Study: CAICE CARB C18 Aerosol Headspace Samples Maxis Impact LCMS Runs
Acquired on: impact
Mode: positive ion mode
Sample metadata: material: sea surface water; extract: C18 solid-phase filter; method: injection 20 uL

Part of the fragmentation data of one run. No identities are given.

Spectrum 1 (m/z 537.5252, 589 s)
93.962; 0.036
104.993; 0.073
129.987; 0.079
133.085; 0.036
184.885; 0.055
184.984; 0.034
186.999; 0.041
239.198; 0.039
247.984; 0.044
248.871; 0.041
252.862; 0.036
268.997; 0.040
280.297; 0.040
281.297; 0.125
282.281; 1.000
283.285; 0.194
299.308; 0.194
300.317; 0.070
309.326; 0.058
377.173; 0.035
385.185; 0.067
537.519; 0.058

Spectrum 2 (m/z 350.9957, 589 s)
56.032; 0.100
66.984; 0.116
95.085; 0.102
104.924; 0.118
104.991; 1.000
108.043; 0.107
162.096; 0.095
169.084; 0.120
180.888; 0.109
184.889; 0.603
184.977; 0.102
185.897; 0.102
186.997; 0.916
187.992; 0.118
195.137; 0.102
204.034; 0.111
205.135; 0.116
225.887; 0.104
227.225; 0.111
255.077; 0.107
269.004; 0.125
349.292; 0.095

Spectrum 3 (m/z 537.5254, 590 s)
121.027; 0.030
195.833; 0.032
281.295; 0.171
282.281; 1.000
283.286; 0.171
284.284; 0.061
293.990; 0.032
299.307; 0.191
300.309; 0.086
310.312; 0.062
371.164; 0.049
484.441; 0.031

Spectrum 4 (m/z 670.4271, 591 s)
104.990; 0.125
184.895; 0.122
221.220; 0.138
253.267; 0.130
266.892; 0.146
325.274; 0.141
330.028; 0.128
356.900; 0.128
457.195; 0.253
458.213; 0.151
476.322; 0.120
508.705; 0.120
513.255; 0.922
514.265; 0.271
519.262; 0.167
532.308; 0.130
532.464; 0.128
569.319; 1.000
570.338; 0.216
625.380; 0.560
626.394; 0.260
627.403; 0.133

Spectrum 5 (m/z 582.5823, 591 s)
104.997; 0.036
187.001; 0.042
254.246; 0.055
269.003; 0.094
281.299; 0.358
282.283; 1.000
283.286; 0.209
299.308; 0.401
300.312; 0.086
301.324; 0.031
537.538; 0.264
538.543; 0.145

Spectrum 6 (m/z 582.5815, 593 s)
109.102; 0.036
133.085; 0.064
177.105; 0.042
215.108; 0.036
252.205; 0.039
254.242; 0.058
255.907; 0.037
281.298; 0.340
281.888; 0.042
282.281; 1.000
283.186; 0.064
283.283; 0.195
284.285; 0.060
299.309; 0.450
300.313; 0.179
323.314; 0.039
327.357; 0.044
423.007; 0.037
519.557; 0.042
525.890; 0.048
537.536; 0.238
538.544; 0.135

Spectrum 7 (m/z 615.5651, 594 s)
97.101; 0.526
177.112; 0.537
187.005; 0.706
199.130; 0.642
227.201; 0.505
281.307; 0.484
282.075; 0.653
311.309; 0.653
330.361; 0.516
348.264; 0.505
371.164; 0.863
377.216; 0.453
417.085; 0.484
421.001; 0.516
421.030; 0.453
487.720; 0.474
491.116; 0.474
497.290; 0.474
537.244; 0.547
559.512; 1.000
587.884; 0.547
613.331; 0.653

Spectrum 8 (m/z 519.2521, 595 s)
104.994; 0.100
184.889; 0.202
193.024; 0.087
251.048; 0.328
251.139; 0.136
269.174; 0.116
282.841; 0.114
307.108; 0.333
308.133; 0.087
338.730; 0.093
363.174; 1.000
364.177; 0.412
365.183; 0.087
411.351; 0.087
419.242; 0.130
439.705; 0.095
441.733; 0.098
473.388; 0.100
475.295; 0.127
477.794; 0.111
517.375; 0.146
517.433; 0.096

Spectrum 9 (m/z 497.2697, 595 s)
105.002; 0.315
128.959; 0.270
179.119; 0.354
184.885; 0.247
187.002; 0.584
201.088; 0.242
217.061; 0.292
236.066; 0.230
309.122; 0.303
344.105; 0.264
365.185; 0.258
385.169; 0.264
403.168; 0.253
435.200; 0.270
441.215; 1.000
441.265; 0.449
442.220; 0.360
442.294; 0.247
483.239; 0.320
486.724; 0.281
495.246; 0.236
495.317; 0.236

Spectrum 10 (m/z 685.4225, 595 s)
177.113; 0.045
185.891; 0.043
212.213; 0.046
227.199; 0.049
242.868; 0.052
255.249; 0.052
268.014; 0.051
283.252; 0.076
426.729; 0.045
449.166; 0.045
510.577; 0.044
519.262; 1.000
520.266; 0.485
520.928; 0.046
521.073; 0.050
521.277; 0.099
537.293; 0.047
553.351; 0.051
576.375; 0.055
602.274; 0.045
642.415; 0.050
683.242; 0.101

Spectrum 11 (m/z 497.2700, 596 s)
104.997; 0.222
184.895; 0.274
186.893; 0.178
186.998; 0.270
199.172; 0.170
251.062; 0.243
252.053; 0.170
309.115; 0.226
327.129; 0.178
364.174; 0.187
415.017; 0.174
416.051; 0.170
421.238; 0.226
431.094; 0.183
441.221; 1.000
442.228; 0.422
468.460; 0.226
482.591; 0.174
494.595; 0.200
495.157; 0.204
495.310; 0.178
495.550; 0.178

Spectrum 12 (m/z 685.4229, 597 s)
519.264; 1.000
520.264; 0.259
521.269; 0.092
553.350; 0.052
602.264; 0.035
683.430; 0.031

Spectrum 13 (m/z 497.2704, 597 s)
96.087; 0.166
97.993; 0.113
104.995; 0.106
151.067; 0.127
186.996; 0.118
243.235; 0.111
253.060; 0.139
257.133; 0.111
308.117; 0.125
309.124; 0.115
336.213; 0.113
363.186; 0.109
364.115; 0.129
365.179; 0.169
367.172; 0.127
381.876; 0.113
385.157; 0.194
386.147; 0.109
413.317; 0.203
422.116; 0.109
441.219; 1.000
442.219; 0.356

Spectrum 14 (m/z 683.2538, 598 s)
266.895; 0.045
439.206; 0.061
495.265; 0.186
496.274; 0.068
497.278; 0.082
519.262; 1.000
519.365; 0.045
520.268; 0.455
521.271; 0.080
551.330; 0.110
552.327; 0.049
601.271; 0.053
602.274; 0.049
607.396; 0.083
608.388; 0.058
620.380; 0.043
642.399; 0.059
663.461; 0.054
663.581; 0.034
664.454; 0.067
665.486; 0.039
681.408; 0.057

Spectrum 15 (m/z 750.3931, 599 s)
104.996; 0.056
180.119; 0.060
207.898; 0.048
252.012; 0.058
254.980; 0.092
273.186; 0.059
336.986; 0.047
361.041; 0.042
362.781; 0.047
478.264; 0.043
519.263; 0.080
574.224; 0.048
601.277; 0.053
671.284; 0.042
693.356; 0.065
694.382; 0.073
695.375; 0.052
709.384; 1.000
710.259; 0.043
710.385; 0.368
711.381; 0.631
712.387; 0.382

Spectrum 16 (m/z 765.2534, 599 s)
102.126; 0.093
178.115; 0.102
185.886; 0.095
210.963; 0.095
261.186; 0.099
268.985; 0.156
322.822; 0.106
361.192; 0.102
385.190; 0.111
431.809; 0.093
509.427; 0.115
513.132; 0.124
516.991; 0.113
519.195; 0.095
519.266; 1.000
520.263; 0.343
521.282; 0.183
683.278; 0.246
684.284; 0.149
685.446; 0.138
686.440; 0.217
761.437; 0.104

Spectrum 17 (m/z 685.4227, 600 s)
104.996; 0.079
147.121; 0.121
177.076; 0.084
185.853; 0.074
189.142; 0.068
189.167; 0.064
371.163; 0.088
419.314; 0.086
451.892; 0.066
509.700; 0.068
519.263; 1.000
520.264; 0.290
521.288; 0.099
537.223; 0.079
538.049; 0.067
584.513; 0.071
585.527; 0.082
608.418; 0.075
629.306; 0.071
647.368; 0.073
665.489; 0.108
683.456; 0.068

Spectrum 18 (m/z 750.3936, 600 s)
129.988; 0.078
184.886; 0.067
199.147; 0.058
227.202; 0.066
233.182; 0.074
285.818; 0.059
317.056; 0.064
346.889; 0.060
372.234; 0.060
520.238; 0.063
587.527; 0.064
587.580; 0.078
603.101; 0.059
631.403; 0.060
653.336; 0.127
693.359; 0.142
697.412; 0.070
709.384; 1.000
710.381; 0.839
711.380; 0.795
711.538; 0.063
712.381; 0.257

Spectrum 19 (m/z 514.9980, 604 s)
104.991; 0.573
129.993; 0.140
134.094; 0.164
164.115; 0.140
172.979; 0.129
182.894; 0.129
184.887; 0.243
184.987; 0.149
186.996; 1.000
188.014; 0.155
190.106; 0.137
204.955; 0.135
205.141; 0.132
267.903; 0.132
269.005; 0.497
273.156; 0.146
284.817; 0.146
293.149; 0.164
309.125; 0.135
309.265; 0.135
361.169; 0.140
361.195; 0.161

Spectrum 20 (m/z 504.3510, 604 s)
156.990; 0.067
197.970; 0.068
199.105; 0.068
222.138; 0.070
235.054; 0.325
236.057; 0.154
256.951; 0.070
280.974; 0.067
291.113; 0.685
292.120; 0.164
343.114; 0.064
347.180; 1.000
348.181; 0.293
349.181; 0.182
387.234; 0.064
403.238; 0.357
404.243; 0.120
405.251; 0.092
459.302; 0.124
460.316; 0.114
501.366; 0.115
502.311; 0.064

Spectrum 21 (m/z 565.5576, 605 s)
108.079; 0.119
117.079; 0.191
184.884; 0.127
195.127; 0.134
259.127; 0.111
267.900; 0.129
281.293; 0.147
282.282; 1.000
310.312; 0.385
311.316; 0.132
320.219; 0.111
320.920; 0.119
327.331; 0.279
328.348; 0.134
331.889; 0.119
365.190; 0.121
381.301; 0.147
400.203; 0.124
481.293; 0.545
524.355; 0.142
562.553; 0.119
563.529; 0.116

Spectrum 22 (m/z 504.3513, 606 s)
104.993; 0.108
199.088; 0.082
213.057; 0.079
235.049; 0.236
236.057; 0.106
255.293; 0.087
258.829; 0.076
262.889; 0.079
291.117; 0.562
292.113; 0.148
328.311; 0.076
347.179; 1.000
348.183; 0.302
357.142; 0.093
403.242; 0.351
403.296; 0.079
404.251; 0.135
433.273; 0.085
459.307; 0.079
459.368; 0.075
460.311; 0.096
502.386; 0.085

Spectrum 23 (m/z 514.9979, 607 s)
104.993; 0.683
162.996; 0.192
184.886; 0.350
186.997; 1.000
188.012; 0.196
189.118; 0.188
192.135; 0.196
209.125; 0.233
266.888; 0.213
269.003; 0.325
274.071; 0.217
284.814; 0.221
287.148; 0.246
355.703; 0.254
378.333; 0.183
385.405; 0.188
387.884; 0.242
433.046; 0.204
434.010; 0.183
469.175; 0.188
504.279; 0.208
513.415; 0.283

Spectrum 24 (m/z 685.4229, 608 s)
179.959; 0.132
190.944; 0.124
195.155; 0.122
291.888; 0.177
302.902; 0.124
356.082; 0.116
360.856; 0.119
381.290; 0.142
400.996; 0.139
423.139; 0.119
496.267; 0.172
496.298; 0.172
497.280; 0.210
498.287; 0.124
519.264; 1.000
520.120; 0.127
520.269; 0.314
521.262; 0.286
552.327; 0.154
682.427; 0.144
683.281; 0.157
683.432; 0.164

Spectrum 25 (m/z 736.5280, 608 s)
125.026; 0.109
177.105; 0.098
227.205; 0.129
228.947; 0.106
266.891; 0.106
268.992; 0.098
269.867; 0.106
294.009; 0.155
317.255; 0.111
366.807; 0.098
402.942; 0.098
433.021; 0.116
456.347; 0.101
503.860; 0.124
566.280; 0.119
567.075; 0.106
569.332; 0.111
571.457; 0.103
661.450; 0.098
733.540; 1.000
734.558; 0.548
734.669; 0.145

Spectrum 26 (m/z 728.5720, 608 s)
105.876; 0.098
127.145; 0.083
133.086; 0.255
159.102; 0.098
177.114; 0.110
186.999; 0.119
202.906; 0.080
221.149; 0.094
248.088; 0.096
269.008; 0.082
318.993; 0.082
356.961; 0.094
459.261; 0.080
461.108; 0.080
470.680; 0.080
505.812; 0.090
537.008; 0.106
685.438; 1.000
686.447; 0.472
687.444; 0.199
690.096; 0.094
711.576; 0.103

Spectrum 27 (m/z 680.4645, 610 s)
147.121; 0.142
155.186; 0.123
157.104; 0.139
177.121; 0.178
187.007; 0.160
221.143; 0.132
439.201; 0.178
495.265; 0.710
496.269; 0.730
519.256; 0.317
520.257; 0.164
551.331; 0.817
552.336; 0.322
553.345; 0.167
607.394; 1.000
608.400; 0.539
609.399; 0.185
663.455; 0.543
664.460; 0.308
664.539; 0.123
665.467; 0.205
667.527; 0.153

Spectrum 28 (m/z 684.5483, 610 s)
132.078; 0.198
133.085; 0.542
134.089; 0.204
147.131; 0.204
177.114; 0.309
184.889; 0.210
221.133; 0.252
239.149; 0.248
298.316; 0.239
440.199; 0.213
495.261; 0.312
496.275; 0.570
497.277; 0.255
519.264; 1.000
520.280; 0.350
552.332; 0.363
585.545; 0.207
608.395; 0.458
609.397; 0.354
664.459; 0.417
665.452; 0.255
667.542; 0.369

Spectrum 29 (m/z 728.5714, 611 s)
133.084; 0.158
177.115; 0.150
195.124; 0.073
269.002; 0.146
291.860; 0.071
365.201; 0.083
369.218; 0.089
387.445; 0.077
423.028; 0.110
445.183; 0.083
446.825; 0.083
505.342; 0.108
626.855; 0.080
645.489; 0.153
685.436; 1.000
685.548; 0.117
686.438; 0.350
686.600; 0.090
687.463; 0.224
688.442; 0.144
725.373; 0.075
726.393; 0.127

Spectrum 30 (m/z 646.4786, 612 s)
177.112; 0.767
192.031; 0.700
195.004; 0.816
214.231; 0.983
237.133; 0.800
240.982; 0.767
255.230; 0.750
265.844; 0.783
266.162; 0.800
331.881; 0.733
380.979; 0.783
454.369; 0.783
467.466; 0.750
508.925; 0.767
550.081; 0.716
561.399; 0.750
566.450; 0.733
573.523; 0.716
579.423; 0.883
579.511; 0.716
580.438; 0.700
586.543; 1.000

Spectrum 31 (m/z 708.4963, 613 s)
223.066; 0.103
225.047; 0.119
307.112; 0.113
356.075; 0.106
357.076; 0.184
358.076; 0.203
362.022; 0.104
373.107; 0.119
374.100; 0.097
439.203; 0.239
495.269; 0.954
496.269; 0.337
497.272; 0.191
551.330; 0.753
552.335; 0.384
553.343; 0.123
607.389; 0.969
607.489; 0.134
608.394; 0.491
663.452; 1.000
664.459; 0.433
665.469; 0.220

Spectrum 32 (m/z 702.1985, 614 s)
223.065; 0.361
224.068; 0.086
225.047; 0.096
267.001; 0.132
281.053; 0.241
282.057; 0.079
285.012; 0.406
297.084; 0.132
299.064; 0.219
300.064; 0.114
341.020; 0.187
355.074; 1.000
356.073; 0.208
357.071; 0.141
359.030; 0.296
360.034; 0.097
361.028; 0.089
371.103; 0.283
372.102; 0.112
429.093; 0.277
430.089; 0.128
431.095; 0.086

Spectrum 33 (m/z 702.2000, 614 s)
149.046; 0.103
207.033; 0.182
223.065; 0.490
224.068; 0.180
225.049; 0.295
226.041; 0.116
267.001; 0.328
268.972; 0.102
281.052; 0.284
285.012; 0.282
299.062; 0.565
341.023; 0.236
355.073; 1.000
356.072; 0.432
357.071; 0.356
358.065; 0.135
359.030; 0.397
360.028; 0.162
371.102; 0.188
373.098; 0.143
429.089; 0.268
430.094; 0.116

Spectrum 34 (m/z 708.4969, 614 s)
147.119; 0.095
210.020; 0.091
227.038; 0.125
337.121; 0.094
343.031; 0.099
357.068; 0.202
359.031; 0.146
360.029; 0.107
360.119; 0.089
385.188; 0.100
433.029; 0.091
495.267; 0.950
496.271; 0.531
519.271; 0.107
551.330; 1.000
552.334; 0.434
607.396; 0.948
608.396; 0.307
663.453; 0.904
664.459; 0.541
706.513; 0.128
708.502; 0.108

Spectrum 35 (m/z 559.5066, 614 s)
59.898; 0.057
104.998; 0.106
129.983; 0.063
173.097; 0.054
177.115; 0.049
185.891; 0.059
186.948; 0.048
229.007; 0.050
236.986; 0.049
248.169; 0.045
308.894; 0.053
323.300; 0.047
394.207; 0.047
401.011; 0.045
479.525; 0.053
505.852; 0.053
518.244; 0.049
519.275; 0.049
555.638; 0.057
556.766; 0.053
557.441; 1.000
557.609; 0.055

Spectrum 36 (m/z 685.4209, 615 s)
133.090; 0.574
147.062; 0.470
177.094; 0.417
177.114; 0.722
310.350; 0.504
355.075; 0.705
358.077; 0.426
359.032; 0.817
360.036; 0.591
429.127; 0.461
440.225; 0.452
489.096; 0.487
495.289; 0.435
519.271; 1.000
520.280; 0.487
541.278; 0.522
552.360; 0.496
553.333; 0.609
601.482; 0.600
609.407; 0.539
665.457; 0.574
683.300; 0.530

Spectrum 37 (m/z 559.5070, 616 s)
107.950; 0.112
111.043; 0.070
130.983; 0.094
174.140; 0.080
184.893; 0.164
199.099; 0.072
221.134; 0.090
224.882; 0.084
244.966; 0.088
283.279; 0.072
360.856; 0.108
364.149; 0.110
374.267; 0.088
392.830; 0.076
395.108; 0.074
438.850; 0.082
472.372; 0.074
480.283; 0.088
485.676; 0.078
519.266; 0.184
557.438; 1.000
557.539; 0.080

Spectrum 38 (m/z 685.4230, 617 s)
177.110; 0.288
208.148; 0.277
225.036; 0.316
284.830; 0.282
285.000; 0.345
291.895; 0.311
305.076; 0.294
353.034; 0.362
356.076; 0.305
359.037; 0.356
411.831; 0.271
429.100; 0.384
439.154; 0.311
441.217; 0.345
445.112; 0.282
519.259; 1.000
547.021; 0.299
552.336; 0.328
553.343; 0.265
585.537; 0.271
628.474; 0.316
665.456; 0.424

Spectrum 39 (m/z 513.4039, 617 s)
94.028; 0.361
105.002; 0.454
177.125; 0.479
184.897; 0.378
186.850; 0.454
186.995; 1.000
189.003; 0.420
203.005; 0.403
221.149; 0.403
247.900; 0.462
266.897; 0.370
268.996; 0.992
288.095; 0.412
291.886; 0.479
300.315; 0.454
329.252; 0.361
346.799; 0.445
351.891; 0.387
403.200; 0.361
510.860; 0.572
511.341; 0.513
511.422; 0.622

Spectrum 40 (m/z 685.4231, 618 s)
134.099; 0.352
171.120; 0.409
189.145; 0.430
199.172; 0.331
207.034; 0.831
208.034; 0.634
209.248; 0.352
221.086; 0.331
239.094; 0.500
266.992; 0.345
358.080; 0.366
359.031; 0.535
369.114; 0.359
374.090; 0.338
429.090; 0.338
430.092; 0.500
519.271; 1.000
547.001; 0.352
552.338; 0.401
605.425; 0.352
609.390; 0.535
664.469; 0.359

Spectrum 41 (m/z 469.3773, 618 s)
136.126; 0.838
171.140; 0.513
177.105; 0.608
184.884; 0.540
184.891; 0.500
184.900; 0.608
185.891; 0.432
197.126; 0.568
225.007; 0.513
237.011; 0.554
243.024; 0.648
302.860; 0.676
307.888; 0.622
311.086; 0.500
346.884; 0.581
385.197; 1.000
387.171; 0.716
387.245; 0.446
391.279; 0.473
429.048; 0.689
433.243; 0.487
467.336; 0.460

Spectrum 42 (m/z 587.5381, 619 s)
121.064; 0.871
132.982; 0.742
184.981; 0.758
185.154; 0.710
197.978; 0.742
284.810; 0.726
308.291; 0.726
309.338; 0.871
318.023; 0.742
327.342; 0.726
339.121; 0.726
371.184; 0.839
373.175; 0.839
405.803; 0.742
439.041; 1.000
445.485; 0.758
485.270; 0.790
503.318; 0.774
511.381; 0.742
520.257; 0.839
542.360; 0.726
545.384; 0.758

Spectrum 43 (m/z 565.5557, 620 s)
63.023; 0.038
172.995; 0.036
184.889; 0.047
227.226; 0.040
228.219; 0.038
236.982; 0.054
278.317; 0.041
281.299; 0.134
282.282; 0.742
283.287; 0.213
299.307; 0.298
308.308; 0.038
309.327; 0.166
310.314; 1.000
311.317; 0.171
311.358; 0.053
312.310; 0.056
327.337; 0.172
328.390; 0.046
331.874; 0.038
562.382; 0.043
565.563; 0.104

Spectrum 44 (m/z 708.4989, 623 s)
104.995; 0.041
187.001; 0.040
247.799; 0.037
304.988; 0.038
307.135; 0.037
355.998; 0.038
363.174; 0.044
439.204; 0.273
440.204; 0.114
495.266; 0.779
496.269; 0.273
497.273; 0.092
551.328; 0.946
552.332; 0.283
553.333; 0.052
607.394; 1.000
608.394; 0.589
609.400; 0.119
663.455; 0.837
664.457; 0.576
665.456; 0.104
666.463; 0.074

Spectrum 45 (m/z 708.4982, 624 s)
363.185; 0.031
383.144; 0.032
439.201; 0.257
440.207; 0.085
495.267; 0.838
495.347; 0.036
496.269; 0.291
497.275; 0.094
551.329; 1.000
552.331; 0.369
553.329; 0.074
554.321; 0.043
607.391; 0.820
608.393; 0.426
609.401; 0.142
610.406; 0.046
663.453; 0.693
664.457; 0.334
665.467; 0.087

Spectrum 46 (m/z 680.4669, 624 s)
383.134; 0.067
439.201; 0.356
440.206; 0.088
495.266; 0.839
495.339; 0.068
496.270; 0.387
497.268; 0.118
519.260; 0.126
520.272; 0.099
551.328; 1.000
552.333; 0.324
553.336; 0.132
595.407; 0.067
607.387; 0.818
607.481; 0.064
608.396; 0.412
608.491; 0.066
609.406; 0.060
663.453; 0.604
664.456; 0.512
665.464; 0.127
678.500; 0.061

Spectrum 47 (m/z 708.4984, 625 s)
439.206; 0.151
440.207; 0.092
495.266; 0.915
496.269; 0.190
497.271; 0.037
551.328; 0.847
552.330; 0.444
553.333; 0.084
607.391; 1.000
607.475; 0.034
608.393; 0.360
609.395; 0.092
663.453; 0.708
664.456; 0.339
665.460; 0.124

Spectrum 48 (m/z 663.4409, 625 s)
129.990; 0.114
135.005; 0.150
228.987; 0.168
269.010; 0.123
308.879; 0.136
337.189; 0.118
383.146; 0.239
432.853; 0.130
439.204; 0.368
440.182; 0.130
441.225; 0.114
495.265; 1.000
496.270; 0.343
497.283; 0.150
522.278; 0.109
540.490; 0.127
551.326; 0.586
552.330; 0.327
607.387; 0.330
608.395; 0.277
661.487; 0.220
663.433; 0.157

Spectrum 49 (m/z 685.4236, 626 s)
133.087; 0.278
270.016; 0.278
355.068; 0.287
359.034; 0.532
418.194; 0.268
431.084; 0.412
439.207; 0.333
440.199; 0.282
495.273; 0.482
496.271; 0.519
497.271; 0.597
519.259; 0.764
520.264; 0.296
552.338; 1.000
553.329; 0.755
554.340; 0.282
608.396; 0.472
608.438; 0.459
609.396; 0.838
610.393; 0.412
665.460; 0.560
683.416; 0.347

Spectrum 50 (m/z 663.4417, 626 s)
129.983; 0.095
133.088; 0.121
190.968; 0.097
199.172; 0.097
203.080; 0.097
230.924; 0.104
318.995; 0.136
383.139; 0.130
439.202; 0.231
440.214; 0.201
442.221; 0.108
495.268; 1.000
495.408; 0.108
496.264; 0.345
496.340; 0.095
515.060; 0.102
551.331; 0.896
552.335; 0.501
607.390; 0.942
608.399; 0.367
609.396; 0.132
663.448; 0.168

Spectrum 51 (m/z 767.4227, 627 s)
101.059; 0.053
102.126; 0.187
104.990; 0.054
108.078; 0.116
145.118; 0.065
177.073; 0.046
197.986; 0.063
344.983; 0.062
419.671; 0.048
519.247; 0.072
521.261; 0.045
614.034; 0.053
685.259; 0.061
685.434; 1.000
686.108; 0.060
686.283; 0.050
686.441; 0.518
687.452; 0.179
688.435; 0.066
689.133; 0.045
704.455; 0.054
728.019; 0.053

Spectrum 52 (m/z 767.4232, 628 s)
102.126; 0.078
107.969; 0.031
133.092; 0.039
187.000; 0.036
519.254; 0.036
601.003; 0.033
685.434; 1.000
686.440; 0.536
686.531; 0.033
687.447; 0.167
703.467; 0.041
764.863; 0.032
765.512; 0.038

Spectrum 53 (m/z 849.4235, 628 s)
104.992; 0.044
137.934; 0.047
186.130; 0.062
186.993; 0.176
190.128; 0.059
190.172; 0.050
203.044; 0.063
206.141; 0.046
269.001; 0.047
425.866; 0.062
509.700; 0.047
646.517; 0.046
684.469; 0.053
685.438; 1.000
686.441; 0.558
686.687; 0.070
687.438; 0.134
687.850; 0.062
688.452; 0.094
690.005; 0.043
703.432; 0.048
767.431; 0.048

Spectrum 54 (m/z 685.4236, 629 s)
441.211; 0.249
495.279; 0.474
496.272; 0.435
497.270; 1.000
552.338; 0.371
553.345; 0.462
609.395; 0.651
610.407; 0.280
665.465; 0.547
683.778; 0.249

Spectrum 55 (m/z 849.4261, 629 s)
105.995; 0.049
186.995; 0.116
519.272; 0.034
685.437; 1.000
686.440; 0.518
686.533; 0.054
687.445; 0.108

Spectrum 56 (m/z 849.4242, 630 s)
104.992; 0.048
186.996; 0.207
188.000; 0.052
685.441; 1.000
686.445; 0.553
686.528; 0.062
687.447; 0.129

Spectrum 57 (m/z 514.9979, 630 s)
62.931; 0.053
77.002; 0.057
91.036; 0.060
104.993; 0.490
105.996; 0.056
137.059; 0.049
184.890; 0.200
185.888; 0.057
186.887; 0.054
186.997; 1.000
187.997; 0.102
208.950; 0.051
212.272; 0.051
266.891; 0.100
269.003; 0.522
269.998; 0.081
284.842; 0.055
289.113; 0.056
293.989; 0.047
307.899; 0.095
337.996; 0.063
513.413; 0.114

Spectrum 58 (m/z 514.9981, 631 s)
104.993; 0.392
107.009; 0.039
107.964; 0.052
127.932; 0.054
184.891; 0.169
186.998; 1.000
188.001; 0.070
201.017; 0.051
228.029; 0.043
247.906; 0.040
251.996; 0.039
264.894; 0.046
266.896; 0.062
266.987; 0.044
269.004; 0.657
270.008; 0.123
271.013; 0.042
291.880; 0.044
350.899; 0.047
351.891; 0.045
429.325; 0.066
513.418; 0.088

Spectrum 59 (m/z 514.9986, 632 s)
104.993; 0.586
184.893; 0.154
185.887; 0.037
186.999; 1.000
188.002; 0.109
266.899; 0.050
267.896; 0.050
269.004; 0.597
351.017; 0.032
513.421; 0.034

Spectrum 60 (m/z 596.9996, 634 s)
104.994; 0.298
184.891; 0.066
186.999; 1.000
188.002; 0.080
266.896; 0.116
269.004; 0.781
270.007; 0.098
349.905; 0.032
351.010; 0.049
433.022; 0.045

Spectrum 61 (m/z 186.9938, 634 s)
72.006; 0.091
78.997; 0.091
104.992; 1.000
105.993; 0.074
107.001; 0.217
123.003; 0.040
129.070; 0.089
130.086; 0.074
132.079; 0.057
144.075; 0.076
146.058; 0.064
146.084; 0.079
158.107; 0.091
159.096; 0.068
160.118; 0.051
169.085; 0.066
170.097; 0.057
171.103; 0.079
172.129; 0.089
173.120; 0.049
174.121; 0.174
185.113; 0.070

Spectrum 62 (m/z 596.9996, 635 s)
104.993; 0.321
184.890; 0.081
186.999; 1.000
188.001; 0.073
266.897; 0.111
269.004; 0.915
270.006; 0.092
348.900; 0.037
351.005; 0.030
433.005; 0.046

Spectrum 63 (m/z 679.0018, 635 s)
104.993; 0.097
186.999; 0.534
266.897; 0.042
269.003; 1.000
270.008; 0.063
348.898; 0.031
351.005; 0.056
433.012; 0.115
495.271; 0.135
496.273; 0.036
551.335; 0.130
552.342; 0.063
607.399; 0.135
608.404; 0.082
663.459; 0.080
664.468; 0.038
